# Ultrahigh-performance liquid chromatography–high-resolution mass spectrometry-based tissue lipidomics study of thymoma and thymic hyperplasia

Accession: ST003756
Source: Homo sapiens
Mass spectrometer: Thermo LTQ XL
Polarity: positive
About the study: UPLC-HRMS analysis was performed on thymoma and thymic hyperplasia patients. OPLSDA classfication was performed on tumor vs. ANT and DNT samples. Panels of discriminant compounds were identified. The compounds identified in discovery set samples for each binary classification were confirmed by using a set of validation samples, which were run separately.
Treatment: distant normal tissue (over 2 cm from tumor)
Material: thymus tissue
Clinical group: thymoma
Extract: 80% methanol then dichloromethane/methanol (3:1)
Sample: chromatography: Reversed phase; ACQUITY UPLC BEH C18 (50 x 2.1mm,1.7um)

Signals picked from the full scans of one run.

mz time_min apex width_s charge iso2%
338.332 0.23 4.4e3 10 - -
200.075 0.27 4.4e3 8 - -
384.367 0.29 4.5e3 27 - -
116.070 0.36 4.0e4 12 - -
384.335 0.36 1.1e4 21 1 -
382.332 0.38 1.6e4 24 1 -
384.360 0.38 1.3e4 9 - -
368.425 0.38 6.0e3 18 - -
384.373 0.38 4.6e3 11 - -
358.368 0.40 3.1e4 18 - -
452.384 0.40 1.2e4 26 - -
330.337 0.41 2.1e4 16 - -
384.356 0.41 1.3e4 18 - -
429.416 0.41 8.4e3 12 - -
388.393 0.41 4.7e3 15 - -
412.378 0.43 1.3e4 12 - -
384.338 0.43 1.3e4 7 - -
485.466 0.43 9.0e3 11 1 -
356.316 0.43 6.9e3 13 - -
336.326 0.43 6.8e3 16 - -
767.685 0.43 5.6e3 6 - -
675.674 0.43 5.4e3 5 - -
204.123 0.45 6.1e4 6 - -
443.419 0.45 5.2e3 13 - -
241.204 0.47 4.4e4 4 - -
429.170 0.47 3.8e4 7 2 -
436.167 0.47 1.1e4 7 - -
672.408 0.47 1.1e4 7 2 -
650.393 0.47 1.0e4 5 2 -
628.381 0.47 1.0e4 6 2 -
716.433 0.47 9.6e3 4 - -
694.922 0.47 7.8e3 4 - -
384.326 0.47 4.9e3 15 - -
614.383 0.48 6.0e3 4 - -
520.331 0.50 4.0e4 6 1 -
437.234 0.50 2.9e4 5 - -
150.112 0.50 2.3e4 3 - -
105.103 0.50 2.0e4 6 - -
481.260 0.50 2.0e4 5 - -
564.357 0.50 1.8e4 6 - -
527.209 0.50 1.7e4 5 - -
120.102 0.50 1.7e4 5 - -
338.328 0.50 1.6e4 13 - -
232.155 0.50 1.6e4 6 - -
106.086 0.50 1.3e4 4 - -
652.409 0.50 7.9e3 5 - -
613.302 0.50 7.3e3 5 - -
652.375 0.50 7.0e3 5 - -
140.068 0.51 6.1e4 4 - -
239.150 0.51 5.3e4 6 - -
393.209 0.51 5.2e4 5 1 -
143.048 0.51 3.9e4 5 - -
119.089 0.51 3.8e4 6 - -
139.050 0.51 3.7e4 5 - -
178.086 0.51 2.8e4 5 - -
541.260 0.51 2.1e4 7 - -
173.079 0.51 2.1e4 4 - -
146.117 0.51 2.1e4 6 - -
205.097 0.51 1.9e4 6 - -
481.687 0.51 1.8e4 6 2 -
415.168 0.51 1.5e4 5 - -
306.264 0.51 1.4e4 7 - -
608.383 0.51 1.4e4 5 - -
443.394 0.51 1.3e4 12 - -
383.649 0.51 1.1e4 5 2 -
569.277 0.51 1.1e4 6 - -
141.113 0.51 9.8e3 7 - -
525.250 0.51 9.2e3 5 - -
154.059 0.51 8.7e3 4 - -
168.123 0.51 8.5e3 6 - -
151.097 0.51 5.5e3 7 - -
497.234 0.53 5.2e4 5 1 -
212.150 0.53 3.0e4 5 - -
106.049 0.53 2.0e4 10 - -
160.133 0.53 1.9e4 6 - -
532.698 0.53 1.8e4 10 2 -
585.286 0.53 1.6e4 5 - -
118.088 0.53 1.6e4 6 - -
283.175 0.53 1.5e4 6 - -
451.178 0.53 1.3e4 8 - -
154.072 0.53 1.3e4 5 - -
316.176 0.53 1.3e4 6 - -
200.069 0.53 1.2e4 4 - -
497.199 0.53 1.0e4 5 - -
606.870 0.53 7.4e3 7 - -
204.128 0.53 7.1e3 4 - -
233.165 0.53 6.2e3 5 - -
290.212 0.54 6.2e4 5 1 -
233.079 0.54 4.1e4 5 - -
811.307 0.54 3.6e4 5 - -
490.278 0.54 3.5e4 5 1 -
174.938 0.54 3.2e4 5 - -
172.133 0.54 2.5e4 5 - -
633.236 0.54 1.6e4 5 - -
359.204 0.54 1.3e4 6 - -
244.191 0.54 1.2e4 6 - -
284.238 0.54 1.2e4 4 - -
532.706 0.54 1.1e4 5 - -
121.974 0.54 6.2e3 5 - -
148.060 0.56 5.5e4 12 - -
505.410 0.56 5.1e4 4 - -
122.924 0.56 4.0e4 5 - -
214.180 0.56 2.8e4 9 - -
104.101 0.56 2.6e4 5 - -
112.895 0.56 2.6e4 5 - -
133.060 0.56 1.7e4 9 - -
105.042 0.56 1.5e4 4 - -
836.506 0.56 1.3e4 9 - -
189.052 0.56 1.2e4 4 - -
130.050 0.56 1.1e4 7 - -
578.720 0.56 8.6e3 5 - -
405.657 0.56 6.9e3 7 - -
216.160 0.57 3.3e4 11 - -
393.255 0.57 2.8e4 10 - -
461.281 0.57 2.2e4 7 - -
266.152 0.57 2.1e4 8 - -
774.508 0.57 1.9e4 4 - -
214.181 0.57 1.8e4 7 - -
113.293 0.57 1.3e4 8 - -
114.091 0.57 1.1e4 6 - -
650.460 0.57 1.1e4 4 - -
104.070 0.57 7.3e3 14 - -
1143.789 0.59 4.3e4 5 1 -
377.261 0.59 3.6e4 9 - -
724.280 0.59 1.8e4 10 1 -
715.532 0.59 1.6e4 4 - -
770.557 0.59 1.5e4 6 - -
530.273 0.59 1.5e4 7 - -
474.283 0.59 1.5e4 12 - -
338.334 0.59 1.2e4 12 - -
828.431 0.60 5.6e4 5 1 -
384.309 0.60 5.2e4 5 - -
274.296 0.60 5.0e4 10 - -
340.282 0.60 4.7e4 4 - -
356.256 0.60 3.6e4 4 - -
394.299 0.60 3.5e4 6 - -
274.249 0.60 2.9e4 8 - -
435.245 0.60 2.3e4 7 - -
433.260 0.60 2.0e4 7 - -
800.290 0.60 2.0e4 10 - -
660.445 0.60 1.7e4 5 - -
405.217 0.60 1.7e4 6 - -
751.508 0.60 1.7e4 6 - -
711.473 0.60 1.6e4 4 - -
851.411 0.60 1.5e4 8 - -
818.421 0.60 1.4e4 4 - -
532.239 0.60 1.3e4 4 - -
422.311 0.60 1.2e4 8 - -
524.648 0.60 8.9e3 12 - -
198.200 0.62 5.8e4 12 - -
870.374 0.62 4.4e4 9 - -
770.458 0.62 4.3e4 4 1 -
406.352 0.62 4.2e4 7 1 -
851.395 0.62 4.1e4 7 1 -
1024.778 0.62 3.4e4 5 1 -
693.551 0.62 3.1e4 7 - -
400.282 0.62 2.9e4 4 - -
433.225 0.62 2.8e4 4 - -
108.061 0.62 2.7e4 8 - -
273.494 0.62 2.5e4 10 - -
453.192 0.62 2.1e4 7 - -
646.270 0.62 2.1e4 6 1 -
334.295 0.62 2.0e4 8 - -
754.483 0.62 1.9e4 4 - -
453.198 0.62 1.9e4 7 - -
966.457 0.62 1.8e4 12 - -
741.478 0.62 1.7e4 11 - -
406.213 0.62 1.5e4 7 - -
618.535 0.62 1.4e4 15 - -
135.079 0.62 1.4e4 6 - -
190.126 0.62 1.3e4 7 - -
190.907 0.62 9.3e3 11 - -
302.171 0.62 8.7e3 4 - -
108.312 0.62 7.1e3 5 - -
605.498 0.63 3.8e4 5 - -
147.113 0.63 3.2e4 7 - -
434.252 0.63 2.9e4 10 - -
200.073 0.63 2.9e4 8 - -
394.302 0.63 2.1e4 7 - -
609.359 0.63 1.5e4 5 - -
641.534 0.63 1.3e4 4 - -
676.483 0.63 1.2e4 8 - -
198.281 0.63 1.2e4 12 - -
291.272 0.63 1.2e4 11 - -
283.645 0.63 8.3e3 10 - -
318.310 0.65 6.2e4 5 - -
644.450 0.65 5.9e4 6 1 -
318.294 0.65 5.6e4 8 - -
477.281 0.65 4.8e4 5 - -
394.281 0.65 3.8e4 8 - -
732.503 0.65 3.3e4 6 1 -
432.214 0.65 3.2e4 8 - -
488.299 0.65 2.8e4 10 - -
429.539 0.65 2.6e4 10 - -
376.249 0.65 2.5e4 9 - -
565.332 0.65 2.5e4 4 - -
177.127 0.65 2.2e4 8 - -
175.119 0.65 2.0e4 17 - -
432.290 0.65 2.0e4 7 - -
526.290 0.65 1.8e4 9 - -
432.192 0.65 1.8e4 6 - -
528.218 0.65 1.7e4 14 - -
693.562 0.65 1.6e4 8 - -
697.958 0.65 1.4e4 4 - -
119.083 0.65 1.3e4 5 - -
241.617 0.65 1.3e4 12 - -
315.581 0.65 1.1e4 12 - -
483.248 0.66 4.2e4 10 1 -
200.075 0.66 3.7e4 13 - -
521.307 0.66 3.6e4 6 1 -
186.222 0.66 2.6e4 6 - -
719.463 0.66 1.7e4 9 2 -
785.503 0.66 1.2e4 8 2 -
600.424 0.66 1.1e4 4 - -
544.404 0.68 6.1e4 7 1 -
373.255 0.68 4.2e4 6 - -
588.430 0.68 4.1e4 7 1 -
199.133 0.68 3.3e4 9 - -
266.285 0.68 2.5e4 8 - -
632.455 0.68 2.4e4 7 - -
409.280 0.68 2.1e4 6 - -
397.269 0.68 1.8e4 5 - -
429.543 0.68 1.8e4 8 - -
502.278 0.68 1.8e4 10 - -
481.690 0.68 1.8e4 4 - -
351.273 0.68 1.5e4 5 - -
274.311 0.68 1.3e4 8 - -
741.978 0.68 1.3e4 7 - -
135.080 0.68 1.3e4 6 - -
446.252 0.68 1.2e4 5 - -
198.119 0.68 1.0e4 13 - -
690.495 0.68 9.4e3 7 - -
147.113 0.69 3.1e4 17 - -
244.264 0.69 3.1e4 7 - -
706.269 0.69 2.3e4 5 - -
274.244 0.69 2.1e4 8 - -
450.203 0.69 2.0e4 6 - -
653.427 0.69 1.4e4 5 - -
719.473 0.69 8.1e3 10 - -
200.237 0.69 7.7e3 6 - -
708.285 0.71 2.4e4 7 1 -
294.206 0.71 2.1e4 5 - -
723.294 0.71 1.6e4 7 - -
716.509 0.71 1.5e4 6 - -
285.204 0.71 1.5e4 4 - -
329.230 0.71 1.4e4 5 - -
697.450 0.71 1.3e4 5 - -
302.298 0.71 1.3e4 7 - -
686.462 0.71 1.3e4 5 - -
364.144 0.71 1.2e4 4 - -
665.536 0.71 1.2e4 4 - -
631.412 0.71 8.3e3 6 2 -
257.152 0.72 1.1e4 4 - -
792.567 0.72 9.8e3 6 - -
314.342 0.74 3.4e4 5 - -
397.200 0.74 3.4e4 6 - -
620.435 0.74 2.1e4 6 1 -
443.673 0.74 1.9e4 7 2 -
328.357 0.74 1.6e4 5 - -
334.214 0.74 1.4e4 5 - -
410.311 0.74 1.4e4 6 - -
382.316 0.74 1.2e4 7 - -
704.523 0.74 1.1e4 5 - -
336.230 0.74 1.1e4 5 - -
664.460 0.74 1.1e4 5 - -
435.156 0.74 7.4e3 4 - -
225.149 0.74 4.5e3 5 - -
576.409 0.75 6.0e4 5 1 -
660.488 0.75 5.2e4 5 1 -
301.142 0.75 5.1e4 5 - -
465.260 0.75 3.9e4 5 - -
198.204 0.75 2.8e4 8 - -
797.311 0.75 2.8e4 7 1 -
704.513 0.75 2.6e4 6 - -
258.280 0.75 2.6e4 5 - -
553.369 0.75 2.3e4 7 2 -
509.286 0.75 2.2e4 5 - -
748.541 0.75 1.9e4 5 - -
912.600 0.75 1.7e4 6 1 -
442.258 0.75 1.6e4 8 - -
549.338 0.75 1.6e4 5 - -
399.160 0.75 1.6e4 5 - -
366.285 0.75 1.5e4 7 - -
575.381 0.75 1.5e4 7 2 -
286.275 0.75 1.4e4 5 - -
227.165 0.75 1.4e4 10 - -
267.172 0.75 1.4e4 5 - -
553.311 0.75 1.3e4 7 - -
245.175 0.75 1.3e4 5 - -
272.296 0.75 1.2e4 8 - -
564.294 0.75 1.1e4 5 - -
637.390 0.75 1.0e4 4 - -
276.217 0.75 9.9e3 6 - -
456.804 0.75 9.8e3 7 - -
376.320 0.75 9.0e3 5 - -
281.267 0.75 8.9e3 8 - -
294.264 0.75 8.9e3 5 - -
890.369 0.75 7.2e3 10 - -
338.290 0.75 5.8e3 5 - -
205.086 0.77 4.7e4 6 - -
509.343 0.77 3.5e4 7 2 -
421.235 0.77 3.3e4 5 - -
461.285 0.77 2.8e4 7 - -
259.191 0.77 2.8e4 5 - -
506.252 0.77 2.7e4 5 - -
280.170 0.77 2.2e4 6 - -
505.312 0.77 1.6e4 5 - -
478.817 0.77 1.6e4 5 - -
489.194 0.77 1.2e4 5 2 -
265.144 0.77 1.0e4 7 - -
269.249 0.77 4.6e3 8 - -
422.303 0.78 5.6e4 22 1 -
341.316 0.78 4.6e4 6 1 -
324.217 0.78 4.0e4 7 1 -
417.261 0.78 3.6e4 5 - -
354.336 0.78 3.5e4 6 - -
465.317 0.78 2.8e4 6 2 -
368.425 0.78 2.8e4 6 1 -
472.362 0.78 2.7e4 5 - -
389.111 0.78 2.7e4 6 - -
531.356 0.78 2.6e4 6 - -
232.207 0.78 2.1e4 6 - -
404.355 0.78 1.6e4 5 - -
406.138 0.78 1.6e4 5 - -
392.316 0.78 1.4e4 6 - -
500.829 0.78 1.4e4 7 - -
405.260 0.78 1.3e4 5 - -
455.313 0.78 9.8e3 7 - -
383.279 0.78 9.2e3 5 - -
398.363 0.78 8.7e3 17 - -
370.332 0.78 8.4e3 6 - -
614.444 0.78 7.7e3 6 - -
320.256 0.78 5.8e3 5 - -
736.495 0.80 5.6e4 7 1 -
780.521 0.80 5.4e4 8 1 -
373.235 0.80 5.1e4 5 - -
487.330 0.80 4.6e4 7 2 -
321.149 0.80 3.0e4 5 - -
868.574 0.80 3.0e4 7 1 -
232.173 0.80 2.3e4 5 - -
401.286 0.80 1.7e4 5 - -
377.209 0.80 1.6e4 5 - -
534.283 0.80 1.3e4 6 - -
329.209 0.80 1.2e4 4 - -
425.366 0.80 1.1e4 13 - -
520.268 0.80 1.1e4 5 - -
457.305 0.80 7.9e3 4 - -
444.681 0.80 7.6e3 7 - -
703.509 0.80 5.9e3 4 - -
692.470 0.81 5.6e4 9 1 -
291.254 0.81 5.3e4 6 - -
648.443 0.81 5.1e4 9 1 -
824.548 0.81 3.9e4 8 1 -
604.417 0.81 3.3e4 9 1 -
228.269 0.81 2.7e4 6 - -
357.261 0.81 2.7e4 6 - -
780.535 0.81 2.3e4 10 - -
499.338 0.81 1.8e4 6 - -
384.337 0.81 1.7e4 8 - -
560.391 0.81 1.3e4 7 - -
502.291 0.81 1.3e4 7 - -
526.394 0.81 1.1e4 6 - -
486.341 0.81 8.8e3 6 - -
574.317 0.81 8.7e3 5 - -
442.315 0.81 7.4e3 6 - -
677.452 0.81 7.0e3 4 - -
634.452 0.81 6.9e3 9 - -
678.479 0.81 6.1e3 13 - -
343.332 0.83 4.7e4 7 1 -
418.389 0.83 4.7e4 6 - -
398.232 0.83 3.6e4 6 1 -
298.347 0.83 3.6e4 6 - -
304.249 0.83 3.2e4 6 - -
562.318 0.83 3.0e4 6 1 -
520.339 0.83 2.3e4 6 - -
200.077 0.83 1.5e4 16 - -
514.844 0.83 1.5e4 8 2 -
332.280 0.83 1.4e4 5 - -
410.347 0.83 1.3e4 6 - -
590.350 0.83 1.2e4 4 - -
536.857 0.83 1.1e4 7 - -
337.314 0.83 1.0e4 14 - -
543.363 0.83 8.3e3 11 - -
478.292 0.83 7.4e3 5 - -
655.939 0.83 6.2e3 7 - -
590.424 0.83 6.0e3 4 - -
144.102 0.83 5.7e3 5 - -
287.222 0.84 3.8e4 6 - -
444.403 0.84 2.2e4 6 - -
394.316 0.84 2.1e4 5 - -
446.190 0.84 1.6e4 6 - -
611.411 0.84 1.6e4 7 2 -
688.519 0.84 1.5e4 6 - -
445.688 0.84 1.4e4 6 - -
438.342 0.84 1.2e4 6 - -
352.324 0.84 1.0e4 6 - -
631.609 0.84 9.7e3 6 - -
542.711 0.84 8.0e3 6 - -
558.870 0.84 6.8e3 5 - -
372.347 0.84 5.6e3 10 - -
